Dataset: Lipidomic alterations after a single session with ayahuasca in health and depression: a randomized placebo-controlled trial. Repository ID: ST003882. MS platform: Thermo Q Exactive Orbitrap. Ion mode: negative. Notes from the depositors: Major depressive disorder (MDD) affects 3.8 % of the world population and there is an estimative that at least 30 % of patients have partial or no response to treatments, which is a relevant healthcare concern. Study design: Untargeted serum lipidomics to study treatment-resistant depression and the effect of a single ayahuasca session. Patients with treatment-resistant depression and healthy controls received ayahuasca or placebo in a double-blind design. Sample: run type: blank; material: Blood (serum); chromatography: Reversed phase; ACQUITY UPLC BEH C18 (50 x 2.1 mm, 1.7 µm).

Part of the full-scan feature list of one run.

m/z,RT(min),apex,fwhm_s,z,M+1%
292.905,13.80,8.0e4,5,-,-
313.238,13.81,1.0e5,9,-,-
343.176,13.81,1.0e5,3,-,-
167.877,13.81,7.2e4,12,-,-
214.153,13.81,6.5e4,6,-,-
243.953,13.82,2.3e5,11,-,-
257.176,13.82,8.7e4,11,-,-
279.000,13.82,7.1e4,7,-,-
118.041,13.83,1.2e5,14,-,-
279.997,13.83,8.9e4,10,-,-
329.233,13.83,6.9e4,7,-,-
225.150,13.85,1.0e5,10,-,-
311.296,13.85,9.4e4,7,-,-
248.080,13.85,8.9e4,4,-,-
215.165,13.86,1.1e5,15,-,-
253.144,13.87,7.2e4,10,-,-
209.030,13.88,9.2e4,7,-,-
452.072,13.88,9.0e4,8,-,-
217.089,13.88,8.2e4,8,-,-
331.176,13.88,7.6e4,4,-,-
210.939,13.88,6.7e4,5,-,-
305.161,13.90,7.7e4,5,-,-
414.887,13.91,8.4e4,7,-,-
182.988,13.91,6.4e4,4,-,-
